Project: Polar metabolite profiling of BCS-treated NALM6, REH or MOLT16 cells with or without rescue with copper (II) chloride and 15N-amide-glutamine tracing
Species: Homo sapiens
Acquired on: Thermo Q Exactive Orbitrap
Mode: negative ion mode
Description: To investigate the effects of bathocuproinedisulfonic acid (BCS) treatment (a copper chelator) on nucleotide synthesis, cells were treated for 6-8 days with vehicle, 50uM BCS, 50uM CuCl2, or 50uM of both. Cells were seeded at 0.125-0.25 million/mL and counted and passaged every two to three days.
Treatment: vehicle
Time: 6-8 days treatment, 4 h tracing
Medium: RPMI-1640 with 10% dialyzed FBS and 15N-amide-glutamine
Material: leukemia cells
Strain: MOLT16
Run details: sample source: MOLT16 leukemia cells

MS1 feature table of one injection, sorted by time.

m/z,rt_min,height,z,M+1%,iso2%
98.025,7.93,3.2e5,-,-,-
164.058,7.93,2.7e5,-,-,-
419.036,7.93,2.6e5,-,-,-
190.028,7.93,2.5e5,-,-,-
372.972,7.93,2.3e5,-,-,-
423.071,7.93,2.3e5,-,-,-
199.172,7.93,2.3e5,-,-,-
379.081,7.93,1.9e5,-,-,-
367.053,7.93,1.7e5,-,-,-
277.944,7.93,1.5e5,-,-,-
403.061,7.95,2.1e6,1,23,34
408.060,7.95,9.7e5,-,-,-
331.049,7.95,9.5e5,-,-,-
383.066,7.95,2.3e5,-,-,-
522.094,7.95,2.1e5,-,-,-
420.060,7.95,1.4e5,-,-,-
381.079,7.96,1.3e6,1,22,-
389.054,7.96,7.6e5,-,-,-
357.095,7.96,3.8e5,-,-,-
427.055,7.96,3.7e5,-,-,-
391.053,7.96,3.5e5,1,28,-
132.020,7.96,3.0e5,-,-,-
165.021,7.96,2.6e5,-,-,-
130.011,7.96,2.5e5,-,-,-
350.074,7.96,2.4e5,-,-,-
400.074,7.96,2.3e5,-,-,-
402.049,7.96,1.9e5,-,-,-
217.017,7.96,1.8e5,-,-,-
251.998,7.96,1.7e5,-,-,-
405.085,7.96,1.7e5,-,-,-
131.013,7.96,1.6e5,-,-,-
426.071,7.96,1.6e5,-,-,-
129.977,7.96,1.6e5,-,-,-
82.030,7.96,1.4e5,-,-,-
303.037,7.98,6.3e5,-,-,-
317.033,7.98,1.4e5,-,-,-
334.059,7.98,4.4e5,-,-,-
364.070,7.98,3.4e5,1,35,-
399.090,7.98,2.9e5,-,-,-
249.043,7.98,2.9e5,-,-,-
219.176,7.98,2.4e5,-,-,-
131.037,7.98,2.1e5,-,-,-
401.085,7.98,1.9e5,-,-,-
492.082,7.98,1.7e5,-,-,-
319.068,7.98,1.7e5,-,-,-
421.044,7.98,1.5e5,-,-,-
376.033,7.98,1.5e5,-,-,-
318.064,8.00,2.7e5,-,-,-
86.025,8.01,8.0e5,-,-,-
159.031,8.01,7.7e5,-,-,-
336.075,8.01,5.1e5,1,23,-
128.001,8.01,3.4e5,-,-,-
278.041,8.01,2.9e5,-,-,-
190.046,8.01,2.9e5,-,-,-
270.009,8.01,2.7e5,-,-,-
190.029,8.01,2.4e5,-,-,-
389.066,8.01,2.2e5,-,-,-
523.133,8.01,2.0e5,-,-,-
466.102,8.01,1.9e5,-,-,-
578.932,8.01,1.7e5,-,-,-
233.068,8.01,1.5e5,-,-,-
348.039,8.01,1.4e5,-,-,-
433.080,8.03,1.3e6,1,22,-
477.070,8.03,1.1e6,-,-,-
432.084,8.03,3.5e5,-,-,-
335.078,8.03,1.6e5,-,-,-
790.939,8.03,1.2e6,-,-,-
361.058,8.03,9.0e5,-,-,-
151.998,8.03,8.1e5,-,-,-
377.053,8.03,7.9e5,-,-,-
495.081,8.03,2.3e5,-,-,-
393.050,8.03,2.2e5,-,-,-
166.016,8.03,2.0e5,-,-,-
168.985,8.03,1.7e5,-,-,-
98.743,8.03,1.4e5,-,-,-
229.987,8.05,9.2e5,-,-,-
394.987,8.05,5.9e5,-,-,-
350.976,8.05,5.7e5,-,-,-
303.975,8.05,3.7e5,-,-,-
625.950,8.05,3.5e5,-,-,-
416.948,8.05,3.3e5,-,-,-
273.977,8.05,3.2e5,-,-,-
275.980,8.05,3.2e5,-,-,-
394.756,8.05,2.6e5,-,-,-
261.981,8.05,2.1e5,-,-,-
395.171,8.05,1.8e5,-,-,-
380.065,8.06,1.2e6,-,-,-
276.041,8.06,7.8e5,1,16,-
346.079,8.06,6.2e5,-,-,-
242.177,8.06,4.6e5,-,-,-
232.047,8.06,4.3e5,-,-,-
345.028,8.06,3.6e5,-,-,-
379.033,8.06,3.3e5,-,-,-
455.041,8.06,3.1e5,-,-,-
476.073,8.06,3.0e5,-,-,-
372.079,8.06,2.5e5,-,-,-
248.091,8.06,2.5e5,-,-,-
81.046,8.06,2.4e5,-,-,-
374.042,8.06,2.2e5,-,-,-
351.039,8.06,2.0e5,-,-,-
216.033,8.06,1.9e5,-,-,-
308.991,8.06,1.7e5,-,-,-
421.081,8.06,1.5e5,-,-,-
380.053,8.08,1.2e6,-,-,-
375.038,8.08,8.5e5,-,-,-
222.063,8.08,3.8e5,-,-,-
379.069,8.08,3.7e5,-,-,-
379.053,8.08,3.2e5,-,-,-
465.071,8.08,2.7e5,-,-,-
333.028,8.08,2.2e5,-,-,-
478.074,8.08,2.2e5,-,-,-
153.068,8.08,1.3e6,-,-,-
123.058,8.08,9.8e5,-,-,-
152.061,8.08,3.5e5,-,-,-
204.052,8.08,3.3e5,-,-,-
243.063,8.08,2.5e5,-,-,-
190.028,8.08,2.3e5,-,-,-
467.086,8.08,1.9e5,-,-,-
334.882,8.08,1.8e5,-,-,-
394.081,8.08,1.7e5,-,-,-
511.107,8.08,1.6e5,-,-,-
404.084,8.08,1.5e5,-,-,-
203.021,8.08,1.4e5,-,-,-
266.999,8.10,2.6e5,-,-,-
320.063,8.10,2.0e6,1,17,2
255.063,8.10,7.8e5,-,-,-
80.965,8.10,5.9e5,-,-,-
163.017,8.10,4.8e5,-,-,-
415.100,8.10,2.7e5,1,26,-
397.008,8.10,2.7e5,-,-,-
163.080,8.10,2.5e5,-,-,-
808.120,8.10,2.4e5,-,-,-
353.037,8.10,1.5e5,-,-,-
164.040,8.10,1.5e5,-,-,-
237.125,8.10,1.5e5,-,-,-
291.054,8.13,1.7e6,-,-,-
393.080,8.13,5.2e5,-,-,-
290.058,8.13,4.2e5,-,-,-
121.042,8.13,3.9e5,-,-,-
370.064,8.13,2.7e5,-,-,-
207.024,8.13,1.7e5,-,-,-
372.073,8.15,6.4e5,-,-,-
402.992,8.15,5.6e5,-,-,-
353.090,8.15,1.1e6,-,-,-
376.051,8.15,9.9e5,-,-,-
229.959,8.15,5.9e5,-,-,-
95.980,8.15,3.3e5,-,-,-
189.023,8.15,2.9e5,-,-,-
127.022,8.15,2.7e5,-,-,-
403.556,8.15,2.6e5,-,-,-
231.033,8.15,2.5e5,-,-,-
401.066,8.15,2.4e5,-,-,-
85.010,8.15,2.3e5,-,-,-
411.090,8.15,2.1e5,-,-,-
275.022,8.15,1.8e5,-,-,-
204.016,8.15,1.8e5,-,-,-
83.763,8.15,1.5e5,-,-,-
259.978,8.17,5.7e5,-,-,-
275.980,8.17,1.6e5,-,-,-
133.016,8.18,2.2e6,-,-,-
246.063,8.18,5.4e5,-,-,-
392.096,8.18,3.7e5,-,-,-
247.064,8.18,3.6e5,-,-,-
173.083,8.18,3.4e5,-,-,-
352.094,8.18,3.2e5,-,-,-
185.113,8.18,2.2e5,-,-,-
91.022,8.18,2.1e5,-,-,-
387.067,8.18,1.5e5,-,-,-
202.073,8.18,1.4e5,-,-,-
367.070,8.20,1.1e6,1,11,-
366.073,8.20,2.2e5,-,-,-
365.084,8.20,2.2e6,1,19,-
355.053,8.20,2.0e6,1,13,-
369.014,8.20,1.7e6,1,14,-
87.009,8.20,1.4e6,-,-,-
71.014,8.20,1.1e6,-,-,-
446.991,8.20,6.6e5,1,22,-
109.042,8.20,6.5e5,-,-,-
157.063,8.20,4.8e5,-,-,-
219.052,8.20,4.7e5,-,-,-
283.265,8.20,4.5e5,-,-,-
174.014,8.20,4.3e5,-,-,-
375.086,8.20,3.8e5,1,41,-
292.057,8.20,2.0e5,-,-,-
254.699,8.20,1.9e5,-,-,-
354.094,8.20,1.9e5,-,-,-
328.014,8.20,1.6e5,-,-,-
395.045,8.20,1.5e5,-,-,-
139.053,8.20,1.5e5,-,-,-
345.076,8.22,7.2e5,-,-,-
367.100,8.22,1.4e5,-,-,-
195.052,8.23,2.1e6,-,-,-
75.009,8.23,2.0e6,-,-,-
353.009,8.23,1.1e6,1,12,-
162.970,8.23,8.7e5,-,-,-
275.003,8.23,4.9e5,-,-,-
349.015,8.23,4.7e5,-,-,-
305.025,8.23,2.2e5,-,-,-
314.052,8.23,2.0e5,-,-,-
344.079,8.23,2.0e5,-,-,-
